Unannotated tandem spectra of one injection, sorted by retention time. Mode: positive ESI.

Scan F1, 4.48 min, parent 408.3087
# mass/charge | rel. int.
250.044 | 100
195.092 | 84
80.963 | 54
220.975 | 52
133.104 | 26
257.225 | 19
89.008 | 19
265.964 | 16
192.042 | 14
135.981 | 13
272.889 | 13
94.035 | 10
252.195 | 9
183.126 | 9
156.923 | 9
391.266 | 9
178.089 | 8
362.395 | 8
221.912 | 7
148.001 | 7
151.189 | 7
123.055 | 6
222.986 | 6
235.945 | 6
108.060 | 5
346.137 | 5
86.926 | 5
150.054 | 4

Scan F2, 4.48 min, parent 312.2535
# mass/charge | rel. int.
183.024 | 100
121.105 | 21
295.327 | 13
165.119 | 11
277.252 | 9
95.032 | 8
107.006 | 7
204.765 | 7
205.257 | 6
100.887 | 6
220.074 | 5
89.008 | 5
243.766 | 4

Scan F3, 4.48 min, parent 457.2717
# mass/charge | rel. int.
321.710 | 100
320.872 | 47
174.193 | 44
263.318 | 39

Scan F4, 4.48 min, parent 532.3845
# mass/charge | rel. int.
515.416 | 100
403.258 | 35
133.061 | 23
89.006 | 23
277.214 | 21
233.196 | 13
321.280 | 12
177.010 | 10
309.192 | 8
328.823 | 7
302.220 | 7
464.899 | 7
208.972 | 6
86.967 | 6
304.085 | 5
435.729 | 5
403.861 | 5
516.035 | 4
158.925 | 4
514.055 | 4
351.896 | 4
269.833 | 4
469.427 | 4
191.068 | 3
396.874 | 3
516.592 | 3
431.864 | 3
315.098 | 3

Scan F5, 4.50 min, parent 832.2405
# mass/charge | rel. int.
355.100 | 100
815.677 | 27
341.009 | 24
280.972 | 23
503.220 | 22
266.987 | 20
780.920 | 13
414.982 | 12
796.634 | 9
397.322 | 9
355.938 | 8
763.753 | 8
295.090 | 6
786.504 | 6
577.297 | 6
680.732 | 6
428.753 | 6
540.886 | 5
716.349 | 5
281.332 | 5
683.612 | 5
814.866 | 5
269.083 | 5
325.219 | 4
816.537 | 4
341.891 | 4
264.994 | 4
762.839 | 4

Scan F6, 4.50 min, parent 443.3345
# mass/charge | rel. int.
427.321 | 100
315.180 | 97
269.131 | 67
71.102 | 29
89.123 | 28
165.171 | 27
133.064 | 26
129.059 | 18
308.086 | 17
121.078 | 17
277.218 | 16
209.131 | 14
167.197 | 13
227.926 | 12
147.082 | 11
111.075 | 10
166.020 | 10
135.108 | 10
136.957 | 10
227.202 | 9
340.316 | 9
226.783 | 9
168.995 | 9
334.915 | 8
185.105 | 8
177.102 | 7
100.885 | 7
348.095 | 6

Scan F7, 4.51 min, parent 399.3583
# mass/charge | rel. int.
383.367 | 100
271.063 | 73
164.900 | 14
116.088 | 14
384.120 | 12
341.204 | 12
233.192 | 8
365.177 | 7
282.869 | 6
184.009 | 6
332.873 | 6

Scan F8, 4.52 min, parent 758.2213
# mass/charge | rel. int.
281.024 | 100
503.096 | 97
341.160 | 40
429.004 | 36
248.937 | 22
690.835 | 20
415.106 | 13
573.389 | 13
689.597 | 12
327.043 | 11
573.710 | 10
503.673 | 10
690.121 | 8
712.579 | 8
299.276 | 8
689.117 | 8
622.317 | 7
553.749 | 7
445.371 | 7
739.671 | 6
711.970 | 5
696.382 | 5
373.255 | 5
690.478 | 4
592.021 | 4
661.616 | 4
285.111 | 4
280.709 | 4

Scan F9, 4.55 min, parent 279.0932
# mass/charge | rel. int.
148.988 | 100
250.980 | 86
222.950 | 55
219.181 | 46
166.842 | 30
237.197 | 20
224.243 | 18
195.239 | 18
164.876 | 17
80.904 | 14
232.911 | 11
96.874 | 10
201.063 | 9
172.880 | 7
194.887 | 7
177.207 | 6
159.194 | 5
144.919 | 5
166.048 | 5

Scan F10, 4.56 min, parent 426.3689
# mass/charge | rel. int.
382.404 | 100
81.056 | 34
409.285 | 23
391.395 | 21
129.063 | 17
111.022 | 16
269.272 | 13
310.201 | 11
146.947 | 10
367.212 | 10
105.025 | 8
100.967 | 8
346.189 | 8
84.966 | 7
202.922 | 6
324.662 | 6
328.741 | 6
375.031 | 6
144.092 | 6
173.132 | 5
99.004 | 5
237.048 | 5
279.111 | 5
184.872 | 5
115.990 | 5
179.066 | 5
336.065 | 4
285.214 | 4

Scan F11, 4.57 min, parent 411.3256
# mass/charge | rel. int.
191.073 | 100
68.980 | 66
393.324 | 57
98.907 | 33
271.267 | 28
322.235 | 22
387.288 | 21
244.122 | 21
321.354 | 18
172.974 | 17
184.973 | 16
174.946 | 14
163.143 | 14
320.873 | 13
282.817 | 12
206.773 | 11

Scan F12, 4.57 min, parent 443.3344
# mass/charge | rel. int.
315.193 | 100
133.093 | 47
427.494 | 43
233.182 | 36
427.172 | 36
294.971 | 26
164.908 | 26
176.984 | 22
129.106 | 20
341.859 | 19
271.010 | 17
85.047 | 16
313.165 | 16
393.375 | 16
190.830 | 15
270.040 | 14
110.879 | 13
89.067 | 12
385.244 | 12
262.713 | 11
314.040 | 11
120.906 | 10
326.994 | 10
102.114 | 9
101.068 | 9
180.981 | 8
277.143 | 7
210.197 | 6

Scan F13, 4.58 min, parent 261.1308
# mass/charge | rel. int.
243.047 | 100
200.931 | 59
219.796 | 17
163.125 | 10
243.918 | 9
229.259 | 8
205.243 | 7
225.108 | 7
150.023 | 7
244.292 | 7
214.089 | 7
217.081 | 6
202.077 | 5
132.946 | 5
214.912 | 5
221.066 | 5
187.085 | 4
84.987 | 4
175.079 | 4
232.142 | 4
203.095 | 3

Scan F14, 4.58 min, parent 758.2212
# mass/charge | rel. int.
281.023 | 100
503.209 | 36
429.338 | 26
429.013 | 24
689.920 | 18
573.444 | 17
498.892 | 15
573.815 | 14
355.117 | 12
266.998 | 12
621.771 | 9
340.913 | 9
326.935 | 9
415.026 | 8
504.297 | 7
341.248 | 7
324.947 | 7
265.149 | 6
741.559 | 6
656.263 | 6
220.918 | 6
690.481 | 6
623.503 | 5
740.668 | 5
585.490 | 5
503.556 | 5
248.843 | 4
736.492 | 4

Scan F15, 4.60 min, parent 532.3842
# mass/charge | rel. int.
515.409 | 100
89.102 | 50
403.272 | 27
133.154 | 25
177.085 | 13
299.849 | 12
321.097 | 11
277.340 | 9
435.357 | 9
277.020 | 8
279.179 | 7
302.901 | 7
421.850 | 7
175.931 | 6
372.831 | 6
515.883 | 5
271.211 | 5
359.231 | 5
270.846 | 5
211.133 | 5
200.162 | 5
73.053 | 4
396.904 | 4
403.915 | 4

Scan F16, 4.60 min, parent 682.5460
# mass/charge | rel. int.
227.172 | 100
665.691 | 13
506.815 | 8
89.052 | 7
410.920 | 6
122.947 | 6
225.254 | 5
274.027 | 5
613.593 | 5
538.108 | 4
355.278 | 4
133.165 | 4
547.724 | 4
226.138 | 4
201.241 | 4
342.976 | 3
546.789 | 3
283.866 | 3

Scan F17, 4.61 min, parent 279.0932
# mass/charge | rel. int.
250.990 | 100
148.987 | 93
223.165 | 69
195.140 | 64
222.844 | 40
219.098 | 33
167.156 | 23
232.782 | 23
205.029 | 21
233.773 | 14
193.076 | 12
201.091 | 11
247.985 | 10
107.041 | 9
220.272 | 8
128.074 | 8
105.095 | 8
234.229 | 8
81.027 | 7
218.078 | 7
160.048 | 6

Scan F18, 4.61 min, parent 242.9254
# mass/charge | rel. int.
142.138 | 100
106.999 | 95
156.004 | 84
123.088 | 81
102.060 | 46
166.019 | 44
140.120 | 43
202.082 | 42
99.108 | 38
226.282 | 37
114.039 | 37
146.889 | 34
201.214 | 28
182.861 | 27
200.809 | 27
178.180 | 23
215.054 | 22

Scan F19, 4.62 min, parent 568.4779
# mass/charge | rel. int.
551.491 | 100
133.008 | 46
89.097 | 36
177.003 | 29
83.012 | 14
85.105 | 13
313.284 | 10
327.400 | 9
357.439 | 8
301.355 | 8
97.019 | 7
229.050 | 6
111.128 | 6
265.045 | 5
273.955 | 5
326.993 | 5
86.976 | 5
359.309 | 5
552.271 | 5
386.437 | 4
163.164 | 4
282.904 | 4
257.061 | 4
279.079 | 3
533.451 | 3
550.470 | 3
103.000 | 3
195.012 | 2

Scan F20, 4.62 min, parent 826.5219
# mass/charge | rel. int.
683.537 | 100
643.365 | 14
712.573 | 11
671.439 | 10
643.688 | 8
690.634 | 7
672.349 | 5
722.538 | 5
780.642 | 5
682.935 | 4
628.514 | 4
758.744 | 4
684.515 | 4
691.188 | 4
628.104 | 3
672.004 | 3
632.773 | 3
597.281 | 3
598.231 | 3
616.398 | 2
672.669 | 2
723.532 | 2

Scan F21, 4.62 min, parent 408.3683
# mass/charge | rel. int.
195.086 | 100
221.190 | 32
250.248 | 25
257.044 | 23
133.121 | 18
391.299 | 15
89.119 | 15
149.976 | 13
206.245 | 11
130.926 | 9
204.880 | 9
362.426 | 9
81.055 | 8
281.150 | 7
136.084 | 7
272.829 | 7
94.124 | 6
248.808 | 6
266.150 | 6
163.978 | 6
108.146 | 6
390.205 | 6
91.041 | 6
222.960 | 6
318.853 | 5
68.987 | 5
337.941 | 5
336.884 | 5

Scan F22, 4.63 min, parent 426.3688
# mass/charge | rel. int.
382.348 | 100
285.122 | 40
129.060 | 34
110.945 | 26
198.046 | 23
81.001 | 22
383.154 | 22
409.202 | 22
84.968 | 16
161.042 | 16
291.932 | 15
146.918 | 13
199.020 | 10
105.047 | 9
281.025 | 9
392.344 | 7
383.467 | 6
329.314 | 6
90.980 | 6
99.108 | 5
410.299 | 5
241.053 | 5
115.961 | 5
136.960 | 5

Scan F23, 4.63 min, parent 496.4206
# mass/charge | rel. int.
283.160 | 100
132.961 | 33
271.073 | 27
177.062 | 21
105.069 | 17
409.784 | 15
479.516 | 14
82.996 | 12
479.024 | 12
292.119 | 10
311.272 | 10
150.984 | 7
270.255 | 7
116.945 | 5

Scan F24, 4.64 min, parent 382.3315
# mass/charge | rel. int.
382.326 | 100
115.991 | 15
98.010 | 13
364.223 | 5
95.134 | 5
139.134 | 4
70.963 | 3
365.147 | 2
340.934 | 2
81.003 | 2
97.004 | 1
176.988 | 1
85.015 | 1
111.038 | 1
113.917 | 1
223.099 | 1
151.987 | 1
191.094 | 1

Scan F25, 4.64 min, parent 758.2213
# mass/charge | rel. int.
281.063 | 100
502.998 | 71
429.005 | 29
573.553 | 29
341.121 | 26
503.348 | 25
740.518 | 14
355.102 | 13
415.025 | 10
690.022 | 8
741.722 | 8
429.433 | 7
248.877 | 7
689.630 | 6
622.690 | 6
324.833 | 6
690.616 | 5
749.469 | 5
617.754 | 5
299.154 | 5
221.004 | 5
498.943 | 4
547.555 | 4
313.157 | 4
610.043 | 4
608.344 | 4
713.530 | 4
574.222 | 3

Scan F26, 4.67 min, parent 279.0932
# mass/charge | rel. int.
148.994 | 100
223.102 | 40
201.035 | 37
251.206 | 29
195.088 | 28
218.965 | 15
179.049 | 13
232.963 | 12
166.994 | 10
203.183 | 9
123.045 | 8
80.982 | 8
178.066 | 6
172.889 | 6
91.893 | 5
189.064 | 4
97.021 | 3

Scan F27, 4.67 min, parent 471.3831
# mass/charge | rel. int.
411.343 | 100
283.323 | 54
68.977 | 46
365.652 | 33
383.322 | 30
232.095 | 29
268.252 | 23
393.078 | 22
285.319 | 20
381.312 | 15
259.067 | 14
259.889 | 13
246.090 | 13
314.159 | 12
266.816 | 11
365.201 | 11
217.955 | 11
125.056 | 11
310.239 | 11
377.111 | 10
257.077 | 10
120.988 | 9
199.097 | 9
160.905 | 9
83.036 | 9
412.238 | 9
335.127 | 9
239.178 | 8

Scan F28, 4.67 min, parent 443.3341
# mass/charge | rel. int.
315.091 | 100
427.163 | 46
269.187 | 44
133.003 | 24
165.150 | 24
427.673 | 22
277.339 | 17
128.948 | 16
147.114 | 13
397.890 | 10
255.308 | 9
343.863 | 8
377.000 | 8
218.938 | 7
226.872 | 7
151.110 | 7
180.995 | 6
240.982 | 5
314.326 | 4

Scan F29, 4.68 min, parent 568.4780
# mass/charge | rel. int.
551.470 | 100
89.046 | 47
133.055 | 38
177.066 | 28
313.321 | 16
239.178 | 13
221.252 | 12
327.212 | 10
225.016 | 7
117.083 | 7
553.159 | 6
357.249 | 6
507.158 | 6
186.992 | 6
301.177 | 5
352.105 | 4
309.157 | 4
227.115 | 4
386.835 | 3
159.970 | 3
526.862 | 3
374.960 | 3
195.204 | 3
145.036 | 3
509.416 | 3
495.273 | 3
552.531 | 3
90.952 | 2

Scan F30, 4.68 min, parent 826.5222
# mass/charge | rel. int.
683.561 | 100
643.489 | 48
671.469 | 19
672.359 | 16
712.417 | 13
486.930 | 11
690.722 | 10
758.725 | 10
644.356 | 7
628.465 | 6
780.602 | 6
577.361 | 6
670.507 | 5
559.296 | 4
684.335 | 4
657.462 | 4
804.478 | 3
672.676 | 3
576.583 | 3
723.523 | 3
559.918 | 3
600.550 | 3
685.012 | 3
704.768 | 3
713.380 | 3
818.332 | 2
757.998 | 2
444.775 | 2

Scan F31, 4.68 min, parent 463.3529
# mass/charge | rel. int.
417.269 | 100
354.703 | 51
222.991 | 49
224.985 | 45
299.087 | 40
400.456 | 38
174.941 | 35
297.834 | 34
355.233 | 33
392.296 | 33
427.356 | 29
163.025 | 28
258.744 | 27
428.910 | 24
405.065 | 23
133.052 | 22
284.852 | 21
224.127 | 20
346.259 | 18
337.411 | 18
271.118 | 17
351.027 | 17
85.095 | 17
155.019 | 15
350.381 | 14
459.321 | 14

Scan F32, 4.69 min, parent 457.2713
# mass/charge | rel. int.
401.212 | 100
308.209 | 61
320.762 | 54
219.199 | 27
344.963 | 22

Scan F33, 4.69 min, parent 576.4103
# mass/charge | rel. int.
559.441 | 100
440.827 | 48
447.108 | 44
277.242 | 41
89.027 | 40
133.152 | 36
304.875 | 33
447.484 | 22
235.296 | 20
413.652 | 20
491.290 | 19
523.359 | 17
265.271 | 16
372.781 | 15
260.953 | 14
211.225 | 14
221.083 | 14
559.077 | 12
164.881 | 12
176.933 | 12
276.912 | 11
285.051 | 11
175.025 | 11
86.984 | 10
250.060 | 10
184.161 | 9
428.693 | 8

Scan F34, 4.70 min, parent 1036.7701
# mass/charge | rel. int.
177.104 | 100
1019.838 | 77
133.027 | 68
600.906 | 36
1017.419 | 32
485.369 | 27
427.716 | 23
340.993 | 20
955.657 | 17
290.791 | 15

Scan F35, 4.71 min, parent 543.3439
# mass/charge | rel. int.
543.339 | 100
105.028 | 24
284.124 | 15
288.957 | 15
442.914 | 11
525.144 | 9
147.081 | 9
199.160 | 8
483.378 | 6
134.890 | 6
207.167 | 5
251.010 | 5

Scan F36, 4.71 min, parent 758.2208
# mass/charge | rel. int.
281.053 | 100
429.105 | 42
503.221 | 41
573.461 | 25
414.935 | 19
340.856 | 10
740.635 | 8
264.983 | 8
746.917 | 8
298.990 | 7
741.764 | 7
643.481 | 7
341.281 | 6
498.913 | 6
498.580 | 6
282.831 | 6
573.830 | 6
741.256 | 6
672.681 | 6
502.870 | 6
415.673 | 5
371.246 | 5
249.056 | 5
221.050 | 5
690.174 | 5
355.792 | 5
711.646 | 4
354.951 | 4

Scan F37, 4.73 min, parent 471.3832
# mass/charge | rel. int.
69.003 | 100
411.217 | 92
269.197 | 77
393.259 | 76
285.216 | 59
257.268 | 42
283.316 | 37
199.204 | 31
147.048 | 28
177.098 | 28
163.021 | 26
375.272 | 24
365.406 | 24
189.176 | 23
385.361 | 23
383.932 | 22
313.976 | 21
219.233 | 21
201.072 | 18
145.088 | 17
197.153 | 16
105.057 | 16
383.096 | 16
365.776 | 15
239.229 | 14
267.124 | 14
327.240 | 13
190.112 | 13

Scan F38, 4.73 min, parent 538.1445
# mass/charge | rel. int.
223.083 | 100
299.015 | 34
281.053 | 26
225.027 | 14
296.982 | 12
133.060 | 7
283.214 | 5
298.183 | 5
521.204 | 4
83.060 | 3
345.260 | 3
330.154 | 3
297.359 | 3
281.808 | 3
178.998 | 3
502.997 | 3
314.664 | 2
272.010 | 2
317.905 | 2
177.134 | 2
517.904 | 2

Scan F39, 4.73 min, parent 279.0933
# mass/charge | rel. int.
223.077 | 100
149.058 | 98
219.045 | 89
251.148 | 70
195.185 | 25
260.991 | 25
166.972 | 20
232.931 | 17
201.112 | 16
237.116 | 10
122.951 | 9
57.008 | 8
86.887 | 8
59.003 | 8
172.927 | 7

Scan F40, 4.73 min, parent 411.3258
# mass/charge | rel. int.
99.021 | 100
343.250 | 53
83.073 | 51
217.202 | 42
383.309 | 38
227.143 | 37
150.998 | 36
212.999 | 28
311.817 | 28
150.144 | 27
377.127 | 26
211.148 | 25
270.946 | 23
174.907 | 23
288.975 | 22
326.979 | 22
333.976 | 21
393.154 | 21
109.114 | 20
161.206 | 19
216.750 | 17
231.010 | 16
156.967 | 16
355.339 | 13
199.111 | 11

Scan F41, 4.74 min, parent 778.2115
# mass/charge | rel. int.
371.100 | 100
355.075 | 87
709.643 | 45
641.806 | 35
266.883 | 27
429.085 | 19
341.143 | 18
665.833 | 16
732.441 | 15
591.427 | 14
712.634 | 14
731.796 | 13
761.376 | 12
654.558 | 12
547.783 | 12
711.065 | 12
430.971 | 11
373.046 | 11
445.076 | 10
299.230 | 10
346.741 | 10
567.507 | 9
769.996 | 9
653.609 | 9
515.824 | 8
619.561 | 8
296.985 | 8
449.049 | 8

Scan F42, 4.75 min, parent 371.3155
# mass/charge | rel. int.
129.063 | 100
147.032 | 78
110.989 | 64
71.102 | 16
355.293 | 11
324.723 | 9
73.026 | 9
259.027 | 7
280.861 | 5
329.343 | 5
299.038 | 4
254.876 | 3
198.149 | 3
343.941 | 3
308.954 | 2

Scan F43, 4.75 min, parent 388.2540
# mass/charge | rel. int.
129.056 | 100
146.980 | 54
133.134 | 44
371.067 | 34
89.086 | 24
111.081 | 23
330.087 | 17
101.012 | 11
70.991 | 11
221.100 | 10
293.132 | 8
322.988 | 8
318.947 | 7
353.330 | 7
149.058 | 7
159.132 | 6
240.965 | 6
115.038 | 5

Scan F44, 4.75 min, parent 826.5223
# mass/charge | rel. int.
683.424 | 100
643.472 | 86
672.432 | 45
690.728 | 39
758.827 | 38
671.391 | 32
554.866 | 21
691.512 | 13
780.515 | 12
688.641 | 9
803.003 | 8
723.630 | 8
622.715 | 8
758.325 | 8
768.686 | 8
808.667 | 7
722.487 | 7
713.193 | 7
756.473 | 6
769.527 | 6
389.162 | 6
684.563 | 6
614.278 | 6
690.202 | 5
683.942 | 5
752.272 | 5
601.243 | 5
486.963 | 5

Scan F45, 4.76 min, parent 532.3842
# mass/charge | rel. int.
515.365 | 100
403.133 | 23
89.015 | 19
121.079 | 19
516.031 | 18
220.919 | 14
302.145 | 11
208.828 | 10
303.238 | 9
199.109 | 7
328.815 | 7
164.969 | 7
279.274 | 6
232.832 | 6
175.134 | 6
315.360 | 5
345.286 | 5
249.011 | 5
175.959 | 5
101.935 | 5
317.147 | 5
515.032 | 5
491.410 | 4

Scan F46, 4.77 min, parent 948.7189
# mass/charge | rel. int.
608.934 | 100
466.566 | 93
684.251 | 91
843.903 | 89
177.010 | 77
175.153 | 64
639.437 | 62
337.674 | 62
385.469 | 61
661.371 | 60
931.775 | 55
744.919 | 52
200.810 | 44

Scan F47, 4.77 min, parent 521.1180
# mass/charge | rel. int.
223.114 | 100
299.280 | 57
281.041 | 24
503.731 | 19
384.753 | 15
498.608 | 15
414.963 | 13
104.994 | 12
176.908 | 11
228.213 | 10
176.148 | 10
417.419 | 10
383.264 | 8
149.031 | 7
503.279 | 7
372.057 | 7
221.071 | 6
316.803 | 5
296.163 | 5
441.531 | 5
480.263 | 5
174.201 | 5
268.937 | 4
224.879 | 4

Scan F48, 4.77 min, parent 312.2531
# mass/charge | rel. int.
183.077 | 100
165.085 | 25
295.111 | 14
180.789 | 10
107.881 | 9
240.084 | 9
283.300 | 9
120.945 | 7
87.021 | 6
224.085 | 6
162.878 | 6
238.077 | 5
251.915 | 5
182.010 | 4

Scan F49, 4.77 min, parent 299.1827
# mass/charge | rel. int.
281.089 | 100
283.016 | 40
257.233 | 35
282.289 | 16
197.221 | 12
226.970 | 10
252.852 | 9
199.034 | 6
290.859 | 6
254.902 | 6
97.088 | 5
229.211 | 5
189.165 | 5
270.844 | 5
130.148 | 5
225.286 | 5
239.202 | 5
180.917 | 5
241.028 | 4
146.139 | 3
246.218 | 3
180.080 | 3
211.086 | 3
155.133 | 3
195.002 | 3
256.028 | 3
131.001 | 3
191.130 | 2

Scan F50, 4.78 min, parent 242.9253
# mass/charge | rel. int.
141.944 | 100
198.209 | 53
107.146 | 35
171.815 | 35
226.263 | 33
189.156 | 30
163.187 | 29
226.884 | 29
121.118 | 27
199.079 | 23
158.906 | 23
125.079 | 23
149.048 | 21
113.077 | 19
151.177 | 19
201.040 | 19

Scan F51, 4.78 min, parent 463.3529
# mass/charge | rel. int.
223.173 | 100
89.123 | 65
298.982 | 56
124.015 | 45
427.883 | 44
324.919 | 44
348.762 | 42
416.669 | 30
308.731 | 30
354.690 | 29
267.068 | 28
355.081 | 27
74.095 | 25
280.907 | 24
123.000 | 24
417.080 | 22

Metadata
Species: Komagataella phaffii
Instrument: Orbitrap ID-X
Method: reverse phase, positive mode, MSn (MS3) on Orbitrap ID-X
Material: yeast cells
Study: Komagataella phaffii lipids RP IDX
